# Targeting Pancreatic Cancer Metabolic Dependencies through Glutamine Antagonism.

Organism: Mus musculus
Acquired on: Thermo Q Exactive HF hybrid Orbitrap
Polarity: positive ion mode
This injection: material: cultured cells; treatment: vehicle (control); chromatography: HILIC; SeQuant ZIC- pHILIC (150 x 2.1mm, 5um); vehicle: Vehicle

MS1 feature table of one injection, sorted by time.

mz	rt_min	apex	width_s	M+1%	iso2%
78.040	2.81	6.0e4	54	-	-
209.190	2.81	5.8e4	15	-	-
265.179	2.81	5.1e4	14	-	-
111.081	2.81	3.9e4	20	-	-
192.138	2.84	2.4e5	14	-	-
121.935	2.84	1.6e5	14	-	-
78.014	2.84	1.5e5	7	-	-
482.323	2.84	1.3e5	40	-	-
434.338	2.84	1.0e5	32	-	-
139.135	2.84	7.5e4	9	-	-
133.101	2.84	6.9e4	30	-	-
217.162	2.84	6.8e4	18	-	-
151.027	2.84	6.7e4	16	-	-
217.122	2.84	6.6e4	19	-	-
454.292	2.84	5.7e4	31	-	-
78.002	2.84	5.5e4	12	-	-
237.185	2.84	5.4e4	11	-	-
242.211	2.84	5.0e4	15	-	-
605.307	2.84	4.8e4	22	-	-
502.292	2.84	4.8e4	15	-	-
149.132	2.84	4.5e4	16	-	-
91.055	2.86	1.5e5	38	-	-
81.070	2.86	8.8e4	34	-	-
341.041	2.86	7.6e4	13	-	-
209.154	2.86	7.5e4	31	-	-
277.079	2.86	5.8e4	8	-	-
181.122	2.86	4.8e4	11	-	-
608.463	2.86	3.8e4	11	-	-
480.343	2.88	1.2e5	41	-	-
204.087	2.88	1.1e5	25	-	-
151.096	2.88	9.4e4	29	-	-
279.061	2.88	8.0e4	20	-	-
235.133	2.88	6.9e4	24	-	-
119.086	2.88	6.7e4	36	-	-
121.918	2.88	6.6e4	18	-	-
135.117	2.88	6.2e4	24	-	-
179.143	2.88	5.9e4	13	-	-
174.131	2.88	5.5e4	8	-	-
255.159	2.88	5.2e4	12	-	-
179.106	2.88	5.0e4	17	-	-
438.297	2.90	2.1e5	34	-	-
172.169	2.90	1.9e5	17	-	-
480.307	2.90	1.8e5	33	30	-
78.011	2.90	1.4e5	29	-	-
466.328	2.90	1.3e5	40	-	-
258.115	2.90	9.1e4	18	-	-
128.053	2.90	8.5e4	16	-	-
254.211	2.90	8.3e4	14	-	-
217.107	2.90	7.5e4	29	-	-
357.955	2.90	7.4e4	22	-	-
173.165	2.90	7.1e4	37	-	-
123.117	2.90	6.7e4	29	-	-
749.620	2.90	6.6e4	10	-	-
224.185	2.90	6.0e4	10	-	-
210.185	2.90	5.9e4	12	-	-
105.034	2.90	5.7e4	18	-	-
187.126	2.90	5.5e4	21	-	-
229.179	2.90	5.4e4	6	-	-
97.065	2.90	3.9e4	39	-	-
325.248	2.92	1.3e5	21	-	-
163.112	2.92	1.2e5	15	-	-
509.378	2.92	1.0e5	33	-	-
705.584	2.92	8.0e4	39	-	-
105.070	2.92	6.4e4	44	-	-
112.076	2.92	5.8e4	22	-	-
77.999	2.92	5.7e4	29	-	-
393.263	2.92	5.5e4	7	-	-
199.180	2.92	5.1e4	16	-	-
118.065	2.94	2.1e5	22	-	-
317.189	2.94	1.3e5	14	-	-
321.196	2.94	1.2e5	14	-	-
88.022	2.94	1.2e5	20	-	-
262.123	2.94	1.1e5	13	-	-
200.164	2.94	9.7e4	17	-	-
464.312	2.94	9.6e4	34	-	-
89.060	2.94	7.1e4	17	-	-
211.096	2.94	7.0e4	11	-	-
107.071	2.94	5.9e4	28	-	-
815.690	2.94	4.8e4	11	-	-
333.200	2.94	4.6e4	8	-	-
169.086	2.94	4.4e4	17	-	-
227.175	2.94	4.2e4	9	-	-
544.337	2.94	4.1e4	26	-	-
137.096	2.94	3.7e4	14	-	-
163.133	2.96	2.3e5	11	-	-
239.030	2.96	1.7e5	19	-	-
219.138	2.96	8.6e4	22	-	-
211.133	2.96	7.8e4	22	-	-
199.169	2.96	6.5e4	15	-	-
154.122	2.96	5.3e4	9	-	-
193.122	2.96	5.2e4	35	-	-
213.159	2.96	4.9e4	21	-	-
163.115	2.96	4.5e4	6	-	-
728.520	2.96	4.3e4	9	-	-
468.307	2.98	1.8e5	30	31	-
257.222	2.98	7.3e4	16	-	-
439.300	2.98	5.6e4	29	-	-
225.160	2.98	4.5e4	9	-	-
121.915	2.98	4.2e4	15	-	-
233.153	2.98	3.8e4	11	-	-
225.196	2.98	3.7e4	10	-	-
199.188	3.00	4.9e4	16	-	-
251.164	3.00	4.7e4	15	-	-
303.173	3.00	4.7e4	11	-	-
372.259	3.00	3.8e4	8	-	-
319.226	3.02	1.4e5	14	-	-
510.391	3.02	1.4e5	46	-	-
337.237	3.02	1.3e5	14	-	-
78.035	3.02	1.3e5	10	-	-
218.138	3.02	6.9e4	13	-	-
240.195	3.02	5.7e4	19	-	-
201.105	3.02	5.5e4	11	-	-
265.216	3.02	4.1e4	5	-	-
508.339	3.02	3.5e4	10	-	-
109.101	3.04	1.9e5	32	-	-
163.148	3.04	1.2e5	16	-	-
177.127	3.04	1.0e5	19	-	-
301.216	3.04	1.0e5	18	-	-
151.112	3.04	6.4e4	26	-	-
307.180	3.04	6.2e4	9	-	-
78.046	3.04	5.6e4	11	-	-
243.206	3.04	5.4e4	25	-	-
227.164	3.04	5.0e4	15	-	-
197.117	3.04	3.9e4	20	-	-
72.045	3.04	3.6e4	6	-	-
181.159	3.07	1.5e5	17	-	-
121.909	3.07	1.1e5	12	-	-
165.091	3.07	7.3e4	19	-	-
432.279	3.07	6.5e4	15	-	-
266.172	3.07	5.5e4	9	-	-
358.243	3.07	4.3e4	5	-	-
436.354	3.07	4.0e4	17	-	-
376.189	3.07	3.9e4	5	-	-
180.175	3.09	1.6e5	10	-	-
388.253	3.09	1.3e5	13	-	-
172.133	3.09	1.1e5	25	-	-
124.087	3.09	1.0e5	16	-	-
323.206	3.09	6.4e4	10	-	-
213.094	3.11	9.8e4	20	-	-
371.228	3.11	6.7e4	16	-	-
121.920	3.11	6.1e4	36	-	-
180.102	3.11	4.4e4	25	-	-
340.233	3.11	4.3e4	5	-	-
208.170	3.13	9.9e4	13	-	-
174.149	3.13	7.1e4	19	-	-
314.217	3.13	6.6e4	12	-	-
402.205	3.13	5.3e4	13	-	-
117.091	3.13	5.3e4	9	-	-
194.097	3.13	3.9e4	8	-	-
124.112	3.13	3.6e4	9	-	-
237.911	3.15	6.1e4	21	-	-
219.095	3.15	5.5e4	23	-	-
297.190	3.15	5.5e4	10	-	-
267.180	3.15	5.0e4	12	-	-
243.149	3.15	4.3e4	18	-	-
260.185	3.15	4.1e4	6	-	-
700.526	3.15	3.5e4	33	-	-
210.112	3.15	3.5e4	5	-	-
212.152	3.17	8.1e4	18	-	-
155.107	3.17	8.0e4	21	-	-
99.092	3.17	7.5e4	8	-	-
185.128	3.17	7.0e4	14	-	-
123.080	3.17	6.0e4	35	-	-
214.252	3.17	5.6e4	83	-	-
78.029	3.17	5.3e4	18	-	-
343.295	3.17	5.0e4	21	-	-
128.107	3.17	4.9e4	10	-	-
202.180	3.17	4.5e4	29	-	-
335.130	3.17	3.8e4	12	-	-
211.144	3.17	3.7e4	10	-	-
365.206	3.19	1.5e5	201	-	-
327.201	3.19	1.4e5	12	-	-
203.139	3.19	7.0e4	14	-	-
253.164	3.19	5.6e4	7	-	-
121.886	3.21	1.4e5	17	-	-
280.263	3.21	1.3e5	86	-	-
121.931	3.21	1.3e5	10	-	-
241.154	3.21	8.4e4	85	-	-
179.064	3.21	8.0e4	18	-	-
756.588	3.21	5.2e4	72	-	-
552.401	3.21	3.8e4	16	-	-
230.175	3.24	1.5e5	10	-	-
257.149	3.24	9.3e4	144	-	-
212.040	3.24	7.5e4	24	-	-
184.170	3.24	6.0e4	7	-	-
336.180	3.24	4.4e4	32	-	-
335.221	3.24	4.0e4	20	-	-
168.102	3.24	3.8e4	7	-	-
676.489	3.24	3.6e4	32	-	-
545.270	3.26	2.1e5	9	29	-
342.238	3.26	1.1e5	11	-	-
259.032	3.26	9.7e4	8	-	-
255.025	3.26	8.5e4	6	-	-
121.101	3.26	7.0e4	45	-	-
212.020	3.26	5.8e4	14	-	-
227.064	3.26	5.2e4	26	-	-
139.112	3.26	4.8e4	15	-	-
137.096	3.26	4.3e4	6	-	-
279.149	3.29	2.0e5	5	-	-
265.164	3.29	2.0e5	8	-	-
85.065	3.29	9.6e4	11	-	-
149.096	3.29	8.7e4	11	-	-
107.086	3.29	8.4e4	14	-	-
185.117	3.29	8.0e4	11	-	-
265.154	3.29	7.3e4	11	-	-
177.112	3.29	5.8e4	13	-	-
153.091	3.29	5.4e4	14	-	-
140.107	3.29	5.1e4	15	-	-
215.127	3.29	4.6e4	6	-	-
244.133	3.29	4.0e4	14	-	-
216.159	3.32	1.8e5	6	-	-
176.074	3.32	1.7e5	6	-	-
160.133	3.32	1.7e5	9	-	-
275.142	3.32	1.3e5	6	-	-
180.081	3.32	1.2e5	7	-	-
142.123	3.32	1.2e5	13	-	-
184.060	3.32	9.0e4	8	-	-
632.302	3.32	8.8e4	8	-	-
328.222	3.32	8.3e4	8	-	-
78.033	3.32	8.2e4	4	-	-
109.065	3.32	7.4e4	29	-	-
220.097	3.32	6.4e4	7	-	-
125.096	3.32	5.6e4	12	-	-
133.086	3.32	5.3e4	19	-	-
288.191	3.32	5.1e4	14	-	-
163.123	3.32	5.1e4	9	-	-
187.144	3.32	4.7e4	12	-	-
265.003	3.32	4.5e4	10	-	-
231.170	3.32	3.8e4	7	-	-
230.124	3.32	3.5e4	10	-	-
212.150	3.34	1.3e5	22	-	-
121.931	3.34	1.2e5	8	-	-
78.010	3.34	1.1e5	15	-	-
117.102	3.34	9.2e4	11	-	-
204.123	3.34	9.1e4	7	-	-
158.117	3.34	5.9e4	19	-	-
238.107	3.34	5.5e4	5	-	-
121.954	3.34	4.9e4	31	-	-
132.102	3.34	4.2e4	57	-	-
213.094	3.36	2.2e5	19	-	-
149.074	3.36	1.1e5	19	-	-
184.133	3.36	5.9e4	25	-	-
766.594	3.36	5.4e4	67	-	-
77.999	3.36	5.2e4	16	-	-
342.263	3.36	5.0e4	9	-	-
610.538	3.36	4.8e4	31	-	-
194.084	3.38	1.6e5	86	-	-
212.038	3.38	1.5e5	6	-	-
231.134	3.38	9.1e4	68	-	-
78.022	3.38	9.0e4	13	-	-
142.086	3.38	7.0e4	53	-	-
228.123	3.38	6.0e4	25	-	-
279.137	3.38	4.7e4	22	-	-
430.047	3.38	4.6e4	28	-	-
212.206	3.38	4.0e4	62	-	-
577.517	3.38	3.8e4	20	-	-
742.535	3.38	3.6e4	9	-	-
121.909	3.40	1.7e5	22	-	-
121.888	3.40	1.4e5	13	-	-
728.557	3.40	9.8e4	132	-	-
283.282	3.40	9.2e4	43	-	-
345.700	3.40	5.1e4	26	-	-
190.065	3.40	4.5e4	19	-	-
157.170	3.42	1.6e5	54	-	-
302.987	3.42	1.1e5	29	-	-
186.112	3.42	7.1e4	26	-	-
261.126	3.42	6.0e4	18	-	-
114.066	3.42	3.8e4	31	-	-
520.508	3.42	3.7e4	27	-	-
281.266	3.42	3.7e4	30	-	-
169.086	3.42	3.6e4	10	-	-
298.273	3.44	1.7e5	45	-	-
702.541	3.44	1.4e5	55	-	-
227.175	3.44	1.2e5	29	-	-
301.292	3.44	1.2e5	46	-	-
428.049	3.44	8.4e4	50	-	-
78.045	3.44	5.8e4	36	-	-
151.061	3.44	5.3e4	73	-	-
78.000	3.44	5.0e4	23	-	-
211.366	3.44	4.4e4	17	-	-
212.828	3.44	4.0e4	15	-	-
156.102	3.44	4.0e4	30	-	-
78.010	3.46	1.3e5	28	-	-
396.176	3.46	1.1e5	23	-	-
487.643	3.46	8.9e4	32	-	-
121.921	3.46	5.1e4	5	-	-
820.617	3.46	4.8e4	13	-	-
380.173	3.46	3.5e4	26	-	-
121.910	3.49	1.7e5	19	-	-
121.933	3.49	1.4e5	10	-	-
301.995	3.49	1.2e5	30	-	-
749.621	3.49	9.8e4	55	34	-
186.058	3.49	5.2e4	15	-	-
121.866	3.49	4.7e4	8	-	-
511.376	3.49	4.3e4	20	-	-
839.633	3.49	4.2e4	54	-	-
172.097	3.49	3.9e4	43	-	-
212.152	3.51	1.4e5	49	-	-
212.040	3.51	1.3e5	27	-	-
620.596	3.51	4.3e4	60	-	-
584.524	3.51	4.2e4	23	-	-
158.081	3.51	3.5e4	36	-	-
267.145	3.53	1.0e5	32	-	-
706.592	3.53	4.5e4	69	-	-
121.924	3.53	4.0e4	9	-	-
212.150	3.56	1.3e5	6	-	-
166.065	3.56	5.3e4	31	-	-
211.983	3.56	3.9e4	61	-	-
755.575	3.56	3.9e4	48	-	-
694.563	3.56	3.8e4	53	-	-
755.538	3.56	3.8e4	39	-	-
638.569	3.58	1.1e5	51	-	-
612.554	3.58	1.0e5	50	54	-
646.612	3.58	7.7e4	65	-	-
162.058	3.58	6.0e4	14	-	-
214.101	3.58	5.5e4	35	-	-
740.556	3.58	4.8e4	69	-	-
160.076	3.60	2.2e5	16	-	-
423.181	3.60	1.3e5	51	-	-
121.931	3.60	1.3e5	7	-	-
77.998	3.60	5.9e4	22	-	-
803.669	3.60	5.5e4	118	-	-
822.634	3.60	4.7e4	19	-	-
139.050	3.60	4.0e4	66	-	-
563.538	3.60	3.8e4	46	-	-
515.412	3.60	3.7e4	49	-	-
254.247	3.60	3.5e4	12	-	-
250.051	3.62	1.4e5	51	-	-
78.033	3.62	1.3e5	20	-	-
383.987	3.62	7.8e4	40	-	-
672.611	3.62	4.8e4	30	-	-
810.679	3.62	4.0e4	70	-	-
102.128	3.62	3.5e4	36	-	-
198.052	3.65	4.5e4	16	-	-
315.300	3.65	4.1e4	45	-	-
78.013	3.65	3.9e4	13	-	-
121.909	3.67	1.6e5	13	-	-
121.933	3.67	1.0e5	14	-	-
78.023	3.67	9.1e4	7	-	-
78.012	3.67	8.0e4	10	-	-
355.288	3.67	6.0e4	98	-	-
129.102	3.67	3.8e4	20	-	-
798.599	3.67	3.8e4	59	-	-
121.892	3.67	3.5e4	18	-	-
125.071	3.70	6.8e4	55	-	-
151.086	3.70	4.2e4	29	-	-
121.888	3.72	1.2e5	11	-	-
121.932	3.72	1.2e5	11	-	-
78.011	3.72	1.2e5	8	-	-
78.034	3.72	1.1e5	14	-	-
78.022	3.72	7.1e4	13	-	-
78.043	3.75	6.6e4	28	-	-
78.034	3.77	1.2e5	14	-	-
758.603	3.77	1.1e5	80	-	-
398.899	3.77	5.6e4	14	-	-
729.560	3.77	5.5e4	85	-	-
147.055	3.77	3.9e4	23	-	-
611.559	3.77	3.6e4	46	-	-
577.517	3.77	3.4e4	7	-	-
263.981	3.79	1.6e5	58	-	-
648.627	3.79	1.4e5	92	57	-
121.885	3.79	1.4e5	8	-	-
168.993	3.79	8.4e4	12	-	-
166.086	3.79	5.7e4	42	-	-
113.071	3.79	5.0e4	83	-	-
295.128	3.79	4.7e4	18	-	-
236.073	3.79	4.5e4	49	-	-
675.541	3.79	4.0e4	17	-	-
415.041	3.79	3.8e4	46	-	-
170.096	3.79	3.6e4	54	-	-
607.564	3.79	3.5e4	34	-	-
220.100	3.79	3.4e4	41	-	-
121.930	3.81	1.4e5	11	-	-
78.032	3.81	1.3e5	9	-	-
396.901	3.81	1.2e5	14	-	-
705.588	3.81	9.6e4	32	-	-
215.094	3.81	9.3e4	30	-	-
445.164	3.81	8.6e4	35	-	-
487.633	3.81	8.4e4	20	-	-
843.664	3.81	5.7e4	148	65	-
628.601	3.81	5.2e4	31	-	-
298.346	3.81	4.3e4	80	-	-
78.009	3.83	1.2e5	9	-	-
400.243	3.83	1.2e5	137	-	-
121.906	3.83	9.8e4	9	-	-
130.086	3.83	7.2e4	34	-	-
332.963	3.83	7.1e4	17	-	-
639.573	3.83	5.8e4	71	-	-
703.544	3.83	5.8e4	105	-	-
706.572	3.83	4.0e4	48	-	-
120.056	3.83	3.7e4	10	-	-
802.628	3.83	3.5e4	12	-	-
78.032	3.86	9.5e4	8	-	-
532.438	3.86	6.9e4	81	-	-
310.258	3.86	4.5e4	65	-	-
121.914	3.86	4.3e4	12	-	-
212.827	3.86	3.5e4	32	-	-
121.907	3.88	1.5e5	9	-	-
103.956	3.88	1.1e5	150	-	-
169.076	3.88	9.7e4	19	-	-
